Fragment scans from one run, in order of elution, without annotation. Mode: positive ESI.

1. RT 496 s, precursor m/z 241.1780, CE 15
225.115 (100) / 104.049 (97) / 200.103 (97) /
130.077 (84) / 172.083 (81) / 153.069 (72) /
140.879 (69) / 226.082 (69) / 159.121 (59) /
200.201 (53)

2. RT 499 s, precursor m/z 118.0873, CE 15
118.087 (100)

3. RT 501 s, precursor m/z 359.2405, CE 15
359.240 (100) / 108.112 (38) / 350.765 (30) /
227.061 (29) / 268.296 (27) / 333.082 (27) /
237.115 (25) / 226.780 (24) / 256.888 (24) /
194.891 (23)

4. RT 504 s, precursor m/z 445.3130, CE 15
445.309 (100) / 184.888 (67) / 102.094 (39) /
251.041 (39) / 135.003 (35) / 333.776 (35) /
292.881 (32) / 319.053 (31) / 404.261 (31) /
242.932 (29)

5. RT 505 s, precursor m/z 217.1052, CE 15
174.103 (100) / 202.136 (97) / 204.092 (97) /
162.104 (69) / 105.069 (59) / 146.097 (56) /
161.133 (53) / 104.051 (47)

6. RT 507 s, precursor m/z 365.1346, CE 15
365.138 (100) / 141.973 (28) / 277.956 (25) /
327.056 (22) / 363.277 (21) / 300.885 (18) /
170.047 (15) / 105.072 (13) / 284.962 (13) /
202.105 (13)

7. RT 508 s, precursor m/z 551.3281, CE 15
551.328 (100) / 430.359 (82) / 489.874 (80) /
480.386 (71) / 493.717 (69) / 184.893 (67) /
390.191 (67) / 386.188 (65) / 451.173 (65) /
531.969 (61)

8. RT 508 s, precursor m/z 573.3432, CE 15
184.889 (100) / 162.947 (79) / 285.117 (71) /
436.710 (71) / 314.713 (68) / 456.981 (68) /
489.765 (68) / 464.511 (62) / 160.990 (59) /
222.283 (59)

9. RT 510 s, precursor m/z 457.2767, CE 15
457.276 (100) / 313.161 (1)

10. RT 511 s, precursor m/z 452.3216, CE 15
155.069 (100) / 414.276 (33) / 106.963 (31) /
206.134 (31) / 184.887 (30) / 235.039 (23) /
296.297 (22) / 418.744 (22) / 172.890 (20) /
191.002 (20)

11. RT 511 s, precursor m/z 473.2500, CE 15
142.938 (100) / 232.276 (91) / 433.187 (83) /
132.960 (74) / 351.128 (74) / 271.061 (71) /
135.092 (68) / 237.835 (66) / 399.944 (66) /
124.971 (63)

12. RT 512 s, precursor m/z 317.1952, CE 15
140.063 (100) / 203.035 (87) / 190.833 (59) /
184.893 (56) / 218.187 (56) / 142.940 (54) /
155.070 (51) / 277.178 (51) / 180.959 (49) /
206.034 (44)

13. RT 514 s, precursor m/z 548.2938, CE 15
548.294 (100) / 167.035 (9) / 423.662 (9) /
325.950 (8) / 334.268 (7) / 127.123 (7) /
157.087 (7) / 354.806 (7) / 358.025 (7) /
524.812 (7)

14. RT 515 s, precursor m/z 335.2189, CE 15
335.220 (100) / 213.056 (32) / 158.968 (24) /
184.885 (24) / 240.123 (22) / 293.291 (22) /
278.099 (19) / 317.657 (18) / 136.938 (18) /
136.118 (17)

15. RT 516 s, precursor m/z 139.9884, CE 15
139.097 (100)

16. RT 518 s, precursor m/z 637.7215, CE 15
407.195 (100) / 124.880 (98) / 103.022 (93) /
571.012 (82) / 602.769 (78) / 610.690 (75) /
309.115 (74) / 421.486 (74) / 440.941 (74) /
529.179 (73)

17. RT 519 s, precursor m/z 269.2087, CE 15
131.087 (100) / 256.116 (82) / 255.175 (80) /
128.144 (66) / 215.107 (64) / 228.149 (57) /
132.068 (52) / 194.869 (52) / 226.216 (52) /
147.080 (48)

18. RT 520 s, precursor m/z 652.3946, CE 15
610.692 (100) / 602.674 (88) / 630.371 (77) /
610.356 (71) / 627.352 (67) / 629.350 (65) /
166.089 (62) / 610.019 (62) / 640.661 (59) /
586.684 (55)

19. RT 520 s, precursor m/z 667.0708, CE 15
637.307 (100) / 435.324 (79) / 565.285 (43) /
611.388 (41) / 407.210 (39) / 644.039 (39) /
479.779 (34) / 244.846 (32) / 335.128 (32) /
259.164 (30)

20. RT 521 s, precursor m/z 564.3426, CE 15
537.313 (100) / 451.227 (97) / 184.888 (79) /
524.285 (68) / 158.966 (62) / 407.203 (53) /
496.257 (51) / 427.227 (50) / 560.609 (47) /
130.102 (46)

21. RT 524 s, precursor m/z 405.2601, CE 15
405.258 (100) / 121.063 (23) / 344.814 (23) /
144.926 (22) / 360.798 (19) / 230.015 (18) /
165.066 (16) / 365.128 (15) / 235.003 (14) /
386.806 (13)

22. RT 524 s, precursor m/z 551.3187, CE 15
551.322 (100) / 507.292 (13) / 429.354 (9) /
250.167 (9) / 537.790 (8) / 407.189 (7) /
308.151 (7) / 347.021 (7) / 402.127 (7) /
468.539 (6)

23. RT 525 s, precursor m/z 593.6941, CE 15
184.888 (100) / 432.369 (69) / 535.458 (69) /
144.077 (49) / 288.757 (43) / 451.234 (39) /
357.061 (37) / 573.808 (37) / 340.165 (35) /
412.838 (35)

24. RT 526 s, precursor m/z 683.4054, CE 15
683.407 (100) / 168.893 (1) / 494.164 (1) /
515.276 (1) / 620.338 (1) / 271.152 (1) /
148.083 (1)

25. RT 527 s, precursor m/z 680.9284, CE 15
680.927 (100) / 647.368 (71) / 495.250 (68) /
672.411 (63) / 611.323 (56) / 247.207 (54) /
672.916 (47) / 609.845 (45) / 324.059 (45) /
419.227 (36)

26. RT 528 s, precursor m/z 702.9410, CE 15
226.952 (100) / 158.963 (68) / 121.066 (53) /
669.893 (49) / 299.696 (46) / 495.257 (41) /
296.866 (40) / 481.782 (40) / 614.352 (40) /
434.384 (39)

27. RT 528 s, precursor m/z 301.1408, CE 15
176.858 (100) / 231.051 (50) / 206.018 (47) /
272.195 (42) / 260.199 (40) / 241.107 (28) /
176.072 (27) / 144.079 (26) / 188.043 (25)

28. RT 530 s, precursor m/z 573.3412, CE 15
573.341 (100) / 117.126 (1) / 435.217 (1) /
463.252 (1) / 403.237 (1) / 481.706 (1) /
530.796 (1) / 456.729 (1) / 142.112 (1) /
251.125 (1)

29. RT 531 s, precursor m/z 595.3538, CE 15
595.355 (100) / 149.108 (3) / 405.248 (3) /
367.115 (3) / 403.232 (3) / 222.911 (3) /
545.777 (3) / 187.946 (2) / 244.126 (2) /
440.702 (2)

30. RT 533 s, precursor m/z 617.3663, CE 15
617.373 (100) / 617.360 (81) / 128.956 (11) /
345.236 (7) / 293.212 (6) / 347.813 (6) /
413.184 (6) / 410.043 (6) / 109.102 (5) /
467.336 (5)

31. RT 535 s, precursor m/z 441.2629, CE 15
441.262 (100) / 247.982 (5) / 340.795 (5) /
387.993 (5) / 101.062 (5) / 201.770 (4) /
230.949 (4) / 426.350 (4) / 331.175 (3) /
295.776 (3)

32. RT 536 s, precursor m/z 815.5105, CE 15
815.511 (100) / 729.401 (1)

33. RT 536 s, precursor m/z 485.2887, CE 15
485.290 (100) / 274.135 (8) / 287.147 (5) /
289.128 (5) / 183.097 (5) / 211.105 (5) /
380.816 (5) / 351.155 (5) / 283.100 (4) /
187.024 (4)

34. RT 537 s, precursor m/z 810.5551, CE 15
810.552 (100) / 291.233 (22) / 247.205 (16) /
793.527 (14) / 177.112 (14) / 133.086 (11) /
149.098 (9) / 794.533 (8) / 299.188 (7) /
131.070 (7)

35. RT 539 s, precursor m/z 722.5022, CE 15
722.505 (100) / 291.234 (59) / 149.098 (37) /
705.470 (33) / 133.086 (29) / 147.078 (24) /
706.472 (21) / 177.130 (19) / 705.484 (19) /
649.932 (18)

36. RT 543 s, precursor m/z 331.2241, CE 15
331.226 (100) / 280.842 (88) / 172.945 (74) /
287.723 (73) / 192.157 (72) / 318.814 (68) /
262.727 (63) / 126.937 (56) / 240.202 (53) /
223.061 (51)

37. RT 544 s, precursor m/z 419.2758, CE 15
419.275 (100) / 408.170 (14) / 276.180 (13) /
321.145 (12) / 333.164 (12) / 238.119 (11) /
302.050 (9) / 295.203 (8) / 200.039 (6) /
119.085 (6)

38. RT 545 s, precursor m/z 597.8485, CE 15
184.891 (100) / 105.070 (43) / 444.776 (28) /
429.221 (24) / 140.069 (23) / 515.191 (23) /
529.816 (20) / 454.858 (20) / 466.718 (20) /
581.933 (20)

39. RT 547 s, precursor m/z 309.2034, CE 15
125.846 (100) / 279.073 (63) / 179.167 (62) /
261.025 (61) / 293.246 (58) / 124.902 (56) /
258.727 (54) / 306.368 (53) / 254.020 (52) /
236.052 (50)

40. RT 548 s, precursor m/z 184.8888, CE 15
133.073 (100) / 109.022 (88) / 142.156 (84) /
148.075 (78) / 117.060 (59) / 146.099 (47)

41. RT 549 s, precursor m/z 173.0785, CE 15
128.061 (100) / 112.033 (71) / 170.073 (71) /
149.107 (55) / 166.092 (48) / 106.065 (40) /
133.065 (33)

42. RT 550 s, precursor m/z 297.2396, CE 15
297.241 (100) / 167.149 (26) / 239.122 (19) /
133.881 (16) / 284.258 (16) / 143.041 (16) /
165.863 (16) / 287.701 (16) / 215.157 (15) /
149.911 (15)

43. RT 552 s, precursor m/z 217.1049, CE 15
115.056 (100) / 139.035 (88) / 175.137 (77) /
217.104 (75) / 162.078 (73) / 109.064 (70) /
107.063 (67) / 203.126 (65) / 201.101 (62) /
159.091 (52)

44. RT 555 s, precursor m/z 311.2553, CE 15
311.255 (100) / 244.175 (90) / 184.889 (85) /
212.125 (67) / 187.055 (59) / 176.205 (56) /
266.209 (55) / 145.874 (53) / 297.905 (51) /
156.857 (45)

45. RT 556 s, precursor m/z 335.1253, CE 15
230.143 (100) / 335.123 (98) / 201.944 (81) /
133.103 (72) / 128.065 (58) / 238.118 (56) /
239.165 (56) / 184.893 (53) / 148.084 (47) /
278.139 (44)

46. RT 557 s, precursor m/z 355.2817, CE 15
355.282 (100) / 267.002 (14) / 259.126 (11) /
318.799 (11) / 298.139 (11) / 320.162 (9) /
160.111 (9) / 267.998 (8) / 140.961 (7) /
184.890 (7)

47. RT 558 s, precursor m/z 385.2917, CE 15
385.292 (100) / 184.889 (3) / 346.810 (1) /
323.380 (1) / 342.086 (1) / 334.991 (1) /
316.838 (1) / 369.795 (1) / 139.066 (1) /
227.874 (1)

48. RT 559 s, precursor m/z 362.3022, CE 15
362.302 (100) / 242.195 (22) / 159.116 (16) /
184.887 (15) / 347.161 (15) / 237.035 (14) /
259.186 (13) / 319.852 (12) / 339.401 (12) /
160.075 (11)

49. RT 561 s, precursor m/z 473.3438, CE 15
473.341 (100) / 285.115 (21) / 184.893 (14) /
347.787 (11) / 301.706 (10) / 204.868 (10) /
184.888 (10) / 163.146 (10) / 240.143 (9) /
266.088 (9)

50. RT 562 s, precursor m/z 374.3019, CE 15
227.204 (100) / 374.303 (83) / 135.082 (71) /
290.133 (65) / 244.884 (48) / 176.106 (46) /
179.000 (46) / 234.219 (46) / 313.201 (45) /
240.953 (44)

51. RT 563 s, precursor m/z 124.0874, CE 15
124.087 (100) / 110.926 (31) / 101.998 (29) /
111.920 (28) / 120.938 (26) / 117.093 (25) /
109.085 (19) / 116.887 (19) / 100.950 (18) /
111.093 (16)

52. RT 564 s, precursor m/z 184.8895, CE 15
146.104 (100) / 148.089 (96) / 145.085 (92) /
143.070 (88) / 122.022 (83) / 168.085 (79) /
147.084 (75) / 143.060 (63) / 162.101 (63)

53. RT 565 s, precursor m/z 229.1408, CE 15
148.085 (100) / 163.104 (73) / 185.115 (58) /
124.086 (43) / 174.130 (43) / 174.858 (32) /
229.141 (28) / 157.073 (21) / 201.103 (21) /
169.076 (19)

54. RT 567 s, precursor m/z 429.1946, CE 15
429.195 (100) / 118.921 (20) / 220.197 (15) /
158.963 (13) / 194.086 (13) / 298.285 (13) /
397.674 (13) / 226.951 (12) / 358.663 (12) /
272.815 (10)

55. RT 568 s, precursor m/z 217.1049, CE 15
217.104 (100) / 136.090 (75) / 126.069 (74) /
115.054 (54) / 133.065 (43) / 202.076 (41) /
202.123 (41) / 131.083 (41) / 135.926 (40) /
126.046 (35)

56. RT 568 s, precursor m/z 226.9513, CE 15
160.096 (100) / 148.082 (95) / 182.098 (87) /
144.082 (79) / 135.094 (68) / 124.088 (63) /
157.054 (63) / 186.126 (60) / 172.087 (58) /
142.042 (53)

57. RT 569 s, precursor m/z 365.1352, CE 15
365.133 (100) / 309.168 (40) / 306.145 (32) /
298.321 (30) / 184.891 (28) / 164.926 (24) /
119.088 (23) / 149.110 (21) / 171.138 (21) /
177.096 (19)

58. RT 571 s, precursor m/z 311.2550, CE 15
311.256 (100) / 295.252 (13) / 258.757 (11) /
144.828 (11) / 300.287 (10) / 194.998 (10) /
149.025 (10) / 255.018 (10) / 263.274 (10) /
277.970 (9)

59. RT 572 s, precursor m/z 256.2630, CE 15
256.260 (100) / 184.115 (59) / 197.106 (43) /
135.095 (41) / 158.911 (39) / 118.067 (38) /
161.107 (32) / 238.157 (32) / 197.119 (29) /
184.102 (26)

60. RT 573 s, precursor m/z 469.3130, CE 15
469.311 (100) / 344.968 (42) / 428.464 (31) /
288.878 (27) / 375.195 (27) / 188.924 (21) /
403.251 (21) / 268.850 (18) / 308.142 (18) /
148.115 (18)

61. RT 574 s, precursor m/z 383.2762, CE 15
366.831 (100) / 215.093 (71) / 249.070 (61) /
365.274 (59) / 351.158 (45) / 356.102 (45) /
137.096 (43) / 121.100 (41) / 196.181 (41) /
260.192 (41)

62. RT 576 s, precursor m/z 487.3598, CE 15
487.363 (100) / 283.893 (11) / 447.276 (9) /
450.343 (9) / 297.129 (7) / 395.733 (7) /
219.037 (6) / 135.937 (5) / 158.963 (5) /
321.742 (5)

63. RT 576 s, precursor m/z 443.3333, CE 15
443.333 (100) / 184.892 (18) / 160.023 (9) /
281.256 (8) / 407.215 (7) / 256.144 (7) /
120.988 (7) / 364.253 (7) / 403.361 (7) /
385.956 (6)

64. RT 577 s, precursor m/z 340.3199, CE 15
190.167 (100) / 121.102 (68) / 299.124 (66) /
199.077 (60) / 265.118 (55) / 191.963 (42) /
139.056 (32) / 303.188 (32) / 310.137 (32) /
134.061 (29)

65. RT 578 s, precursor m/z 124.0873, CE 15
124.089 (100) / 119.908 (58) / 105.955 (38) /
104.016 (38) / 108.115 (28) / 103.142 (27) /
101.886 (21)

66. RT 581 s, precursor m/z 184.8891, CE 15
142.155 (100) / 168.077 (70) / 172.109 (62) /
173.098 (59) / 170.172 (52)

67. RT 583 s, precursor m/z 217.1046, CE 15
217.104 (100) / 212.936 (42) / 121.064 (38) /
118.068 (37) / 179.086 (36) / 109.063 (34) /
111.056 (33) / 186.093 (31) / 212.138 (29) /
213.870 (26)

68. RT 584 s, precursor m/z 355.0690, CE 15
275.153 (100) / 162.130 (79) / 214.130 (60) /
254.781 (57) / 271.174 (57) / 247.119 (49) /
231.129 (47) / 255.123 (47) / 342.210 (43) /
148.086 (40)

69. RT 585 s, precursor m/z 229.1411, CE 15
148.082 (100) / 148.090 (100) / 132.067 (77) /
190.135 (67) / 189.101 (65) / 119.061 (59) /
131.058 (57) / 146.071 (43) / 188.123 (43) /
191.079 (41)

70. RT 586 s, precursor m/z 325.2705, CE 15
325.274 (100) / 167.852 (62) / 325.267 (56) /
185.845 (52) / 292.149 (50) / 163.886 (42) /
150.806 (38) / 240.177 (38) / 169.850 (36) /
196.126 (36)

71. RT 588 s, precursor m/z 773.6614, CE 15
773.658 (100) / 370.776 (6) / 536.627 (5) /
546.451 (4) / 216.921 (4) / 494.379 (4) /
617.488 (4) / 517.435 (4) / 269.113 (4) /
648.034 (4)

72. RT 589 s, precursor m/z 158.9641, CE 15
146.082 (100) / 118.064 (68) / 117.071 (60) /
130.065 (56) / 106.055 (50) / 115.056 (50) /
122.073 (42) / 143.066 (38) / 121.076 (36) /
157.086 (36)

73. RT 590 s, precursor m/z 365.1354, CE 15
365.135 (100) / 278.987 (40) / 326.966 (33) /
226.156 (30) / 135.120 (30) / 121.102 (29) /
137.108 (29) / 257.225 (29) / 105.069 (28) /
311.177 (28)

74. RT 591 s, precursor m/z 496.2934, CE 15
496.294 (100) / 459.354 (21) / 454.262 (17) /
443.245 (16) / 144.943 (16) / 399.481 (15) /
248.722 (14) / 479.577 (14) / 302.779 (14) /
422.848 (13)

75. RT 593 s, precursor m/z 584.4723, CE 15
244.891 (100) / 184.887 (59) / 274.022 (59) /
161.017 (53) / 543.276 (45) / 238.162 (44) /
584.471 (44) / 473.955 (41) / 563.909 (40) /
314.138 (35)

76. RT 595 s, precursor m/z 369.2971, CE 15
369.297 (100) / 321.094 (6) / 319.107 (5) /
237.096 (5) / 293.139 (4) / 337.710 (4) /
286.182 (4) / 336.369 (4) / 331.298 (4) /
211.871 (4)

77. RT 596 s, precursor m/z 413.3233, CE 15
413.325 (100) / 301.141 (15) / 273.142 (13) /
344.019 (8) / 140.962 (7) / 322.870 (6) /
322.019 (6) / 182.086 (5) / 324.995 (5)

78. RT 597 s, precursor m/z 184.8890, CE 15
148.084 (100) / 142.076 (91) / 170.096 (80) /
173.119 (74) / 154.065 (71) / 116.062 (63) /
145.072 (63) / 128.051 (60) / 130.065 (46) /
115.054 (43)

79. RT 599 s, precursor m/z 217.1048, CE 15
111.027 (100) / 144.902 (100) / 120.895 (87) /
148.091 (78) / 149.082 (78) / 122.871 (76) /
153.048 (76) / 147.094 (73) / 160.117 (73) /
141.070 (71)

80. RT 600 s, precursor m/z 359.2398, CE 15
359.240 (100) / 103.022 (17) / 184.889 (15) /
269.307 (14) / 222.111 (11) / 319.226 (9) /
242.288 (9) / 175.148 (8) / 332.249 (8) /
150.067 (8)

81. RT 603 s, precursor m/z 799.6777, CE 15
799.675 (100) / 587.453 (6) / 109.101 (5) /
461.492 (5) / 632.246 (5) / 149.134 (5) /
536.404 (4) / 275.075 (4) / 403.240 (4) /
376.364 (4)

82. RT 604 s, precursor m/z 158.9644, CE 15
147.092 (100) / 136.084 (65) / 133.064 (50) /
143.074 (46) / 122.084 (33) / 129.056 (33) /
115.056 (31)

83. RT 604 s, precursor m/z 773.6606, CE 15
773.661 (100) / 691.354 (9) / 487.220 (9) /
281.053 (7) / 511.466 (6) / 563.611 (6) /
372.104 (6) / 523.465 (5) / 342.008 (5) /
743.694 (5)

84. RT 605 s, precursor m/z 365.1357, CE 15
365.141 (100) / 327.232 (90) / 126.854 (88) /
284.296 (72) / 185.887 (41) / 145.100 (38) /
326.966 (36) / 160.079 (33) / 301.213 (31) /
105.069 (28)

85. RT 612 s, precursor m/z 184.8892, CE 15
157.074 (100) / 131.066 (97) / 136.936 (90) /
158.066 (86) / 166.975 (76) / 142.035 (72) /
152.939 (66) / 171.109 (66) / 168.070 (52) /
173.083 (52)

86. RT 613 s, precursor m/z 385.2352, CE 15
184.890 (100) / 385.232 (58) / 244.142 (32) /
342.165 (24) / 341.201 (23) / 272.327 (23) /
182.075 (22) / 288.176 (17) / 325.977 (17) /
282.280 (16)

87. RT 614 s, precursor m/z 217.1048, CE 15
137.111 (100) / 143.071 (100) / 217.105 (96) /
177.119 (85) / 170.097 (80) / 148.089 (78) /
148.940 (78) / 172.099 (74) / 197.070 (74) /
211.756 (74)

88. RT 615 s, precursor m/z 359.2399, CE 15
359.239 (100) / 186.224 (5) / 227.165 (4) /
238.159 (4) / 342.024 (3) / 302.138 (3) /
308.724 (3) / 196.132 (3) / 275.801 (3) /
324.231 (3)

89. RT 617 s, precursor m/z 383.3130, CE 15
383.314 (100) / 342.214 (34) / 174.029 (25) /
267.000 (23) / 355.067 (21) / 267.055 (20) /
170.112 (18) / 243.058 (17) / 158.104 (13) /
197.000 (13)

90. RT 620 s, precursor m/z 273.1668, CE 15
273.166 (100) / 151.057 (48) / 238.250 (35) /
133.070 (35) / 177.069 (35) / 176.073 (20) /
201.041 (20) / 144.928 (20) / 232.104 (17) /
240.267 (16)

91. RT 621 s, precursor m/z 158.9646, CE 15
107.076 (100) / 107.072 (66) / 120.056 (49) /
102.035 (45) / 132.079 (44) / 122.082 (33) /
117.064 (26) / 143.072 (26) / 143.076 (20)

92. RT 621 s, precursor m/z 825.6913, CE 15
825.689 (100) / 545.351 (9) / 571.474 (9) /
265.255 (8) / 588.126 (7) / 537.452 (6) /
187.113 (6) / 484.789 (6) / 334.239 (6) /
750.000 (5)

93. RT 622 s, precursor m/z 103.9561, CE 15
102.007 (100) / 101.731 (63)

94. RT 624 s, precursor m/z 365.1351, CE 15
233.116 (100) / 245.267 (83) / 175.106 (72) /
365.141 (72) / 308.143 (67) / 291.098 (63) /
119.085 (59) / 328.095 (54) / 214.100 (50) /
107.085 (41)

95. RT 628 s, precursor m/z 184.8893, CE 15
159.097 (100) / 146.075 (95) / 116.058 (81) /
103.907 (76) / 147.089 (76) / 157.077 (71)

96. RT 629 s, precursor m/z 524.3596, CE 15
524.361 (100) / 184.893 (17) / 301.117 (12) /
435.881 (12) / 516.030 (10) / 320.865 (10) /
121.102 (10) / 512.340 (9) / 327.722 (8) /
414.364 (8)

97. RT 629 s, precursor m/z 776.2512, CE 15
356.072 (100) / 355.069 (91) / 267.001 (85) /
371.105 (56) / 225.957 (54) / 282.052 (52) /
267.996 (50) / 209.030 (45) / 357.067 (45) /
341.022 (38)

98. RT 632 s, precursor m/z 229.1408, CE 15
150.067 (100) / 229.138 (92) / 133.090 (87) /
157.067 (71) / 175.112 (71) / 174.130 (69) /
118.112 (67) / 226.915 (63) / 106.066 (61) /
213.104 (53)

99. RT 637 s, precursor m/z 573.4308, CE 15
573.433 (100) / 281.267 (75) / 343.225 (75) /
270.207 (72) / 242.848 (67) / 315.029 (64) /
386.324 (64) / 425.371 (64) / 535.130 (61) /
107.048 (58)

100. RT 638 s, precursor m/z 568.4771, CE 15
502.283 (100) / 515.450 (70) / 341.102 (68) /
431.369 (66) / 312.300 (55) / 312.319 (45) /
370.843 (43) / 282.968 (40) / 439.320 (38) /
255.234 (36)

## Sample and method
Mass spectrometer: Waters SYNAPT G2-S
